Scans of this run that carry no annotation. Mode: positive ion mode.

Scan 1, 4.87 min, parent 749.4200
- (335.2187 16)
- (437.1930 100)
- (438.1967 28)

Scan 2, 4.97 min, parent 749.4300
- (335.2193 16)
- (336.2264 3)
- (337.1093 4)
- (337.2410 4)
- (437.1369 4)
- (437.1932 100)
- (438.1966 22)

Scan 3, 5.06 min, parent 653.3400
- (95.0866 4)
- (107.0873 6)
- (109.1027 3)
- (119.0861 4)
- (121.1026 5)
- (125.0974 3)
- (140.0700 8)
- (211.0947 11)
- (227.1299 3)
- (270.3154 100)
- (271.3187 21)
- (437.2222 6)
- (465.2439 13)

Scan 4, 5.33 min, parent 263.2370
- (79.0548 14)
- (81.0705 79)
- (83.0506 10)
- (83.0861 23)
- (91.0557 12)
- (93.0703 31)
- (95.0496 31)
- (95.0860 100)
- (97.1015 18)
- (105.0704 18)
- (107.0871 32)
- (109.1015 62)
- (111.0820 11)
- (119.0859 22)
- (121.1014 44)
- (123.1169 32)
- (133.1012 28)
- (135.1169 31)
- (137.0978 10)
- (137.1341 17)
- (147.1167 27)
- (149.1344 28)
- (161.1346 21)
- (163.1481 22)
- (175.1504 16)
- (189.1667 15)
- (245.2261 65)
- (246.2339 15)

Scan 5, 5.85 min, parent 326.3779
- (81.0712 2)
- (83.0869 2)
- (88.0771 1)
- (95.0870 3)
- (97.1025 1)
- (106.0666 2)
- (109.1026 2)
- (123.0930 1)
- (123.1184 1)
- (124.0774 2)
- (151.0866 28)
- (152.0904 3)
- (186.2215 7)
- (284.2943 8)
- (285.2977 15)
- (286.3067 2)
- (326.3777 100)

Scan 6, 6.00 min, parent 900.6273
- (91.0579 9)
- (147.1199 20)
- (197.0115 9)
- (213.0063 17)
- (214.9856 19)
- (229.0013 53)
- (230.0015 9)
- (232.9996 8)
- (240.9837 7)
- (247.0122 12)
- (254.9665 10)
- (254.9989 8)
- (267.0940 11)
- (268.9781 7)
- (281.1059 12)
- (283.0840 11)
- (297.1010 8)
- (299.0801 7)
- (325.0782 15)
- (339.0987 7)
- (409.1704 12)
- (433.2981 100)
- (434.2998 33)
- (493.2655 9)
- (495.2886 6)
- (509.2957 9)
- (577.3935 7)
- (579.3759 14)

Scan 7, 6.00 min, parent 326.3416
- (81.0712 3)
- (95.0870 4)
- (106.0667 6)
- (123.0918 6)
- (124.0758 6)
- (151.0865 100)
- (152.0906 7)
- (185.0985 3)
- (186.2218 6)
- (256.2631 20)
- (257.2663 4)

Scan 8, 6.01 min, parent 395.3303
- (81.0704 36)
- (83.0861 100)
- (89.0611 18)
- (93.0705 12)
- (95.0860 30)
- (105.0703 11)
- (107.0859 18)
- (109.1015 27)
- (121.1014 17)
- (123.1171 17)
- (125.1326 51)
- (145.1031 12)
- (157.1013 16)
- (159.1190 17)
- (185.1324 17)
- (197.1328 14)
- (199.1481 22)
- (211.1480 31)
- (213.1671 18)
- (237.1638 11)
- (251.1791 43)
- (253.1950 28)
- (269.1896 26)
- (271.2100 14)
- (293.2258 23)
- (307.2463 14)
- (311.2369 27)
- (377.3197 30)

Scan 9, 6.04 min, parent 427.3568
- (81.0704 93)
- (83.0860 66)
- (93.0713 32)
- (95.0860 100)
- (97.0652 54)
- (97.1016 55)
- (105.0713 28)
- (107.0858 47)
- (109.0652 62)
- (109.1014 88)
- (111.1171 29)
- (119.0857 34)
- (121.1028 40)
- (123.1169 43)
- (133.1013 51)
- (135.1168 46)
- (145.1030 46)
- (147.1167 63)
- (149.1346 42)
- (159.1169 49)
- (161.1326 32)
- (163.1489 29)
- (165.0932 29)
- (173.0963 40)
- (173.1325 29)
- (381.3519 64)
- (409.3468 84)
- (411.3661 46)

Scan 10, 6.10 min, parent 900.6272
- (91.0581 10)
- (147.1199 22)
- (197.0144 9)
- (213.0063 13)
- (214.9858 14)
- (217.2012 7)
- (229.0011 51)
- (230.0015 9)
- (240.9873 9)
- (247.0114 12)
- (254.9624 14)
- (254.9986 9)
- (267.0890 12)
- (281.1046 13)
- (283.0895 9)
- (297.1055 8)
- (299.0846 6)
- (325.0779 14)
- (339.0930 10)
- (409.1719 11)
- (433.2979 100)
- (434.2999 34)
- (435.2969 10)
- (493.2714 6)
- (509.3079 7)
- (577.4051 8)
- (579.3748 13)
- (580.3903 6)

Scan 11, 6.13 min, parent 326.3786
- (81.0713 4)
- (106.0655 6)
- (123.0932 5)
- (124.0772 5)
- (133.0775 3)
- (151.0865 100)
- (152.0905 8)
- (186.2246 8)
- (284.2988 3)

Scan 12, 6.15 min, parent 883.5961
- (91.0581 22)
- (147.1199 31)
- (197.0136 8)
- (213.0100 26)
- (214.9854 33)
- (217.2004 9)
- (229.0012 97)
- (230.0054 14)
- (240.9836 20)
- (247.0159 25)
- (254.9626 36)
- (255.0031 18)
- (255.9658 8)
- (256.9828 11)
- (258.9592 8)
- (267.0898 18)
- (268.9823 14)
- (274.9924 8)
- (281.1050 20)
- (283.0901 13)
- (325.0831 26)
- (339.0995 10)
- (409.1779 12)
- (433.2979 100)
- (434.3082 32)
- (435.2988 8)
- (447.3531 8)
- (579.3890 12)

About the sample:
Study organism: Homo sapiens
Mass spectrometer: Q Exactive
Preparation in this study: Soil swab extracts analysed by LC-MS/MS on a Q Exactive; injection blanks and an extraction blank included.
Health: post rupture
Material: soil beneath corpse left hip
Setting: pine forest
Treatment: corpse decomposition
Time: 10 days since placement
Title: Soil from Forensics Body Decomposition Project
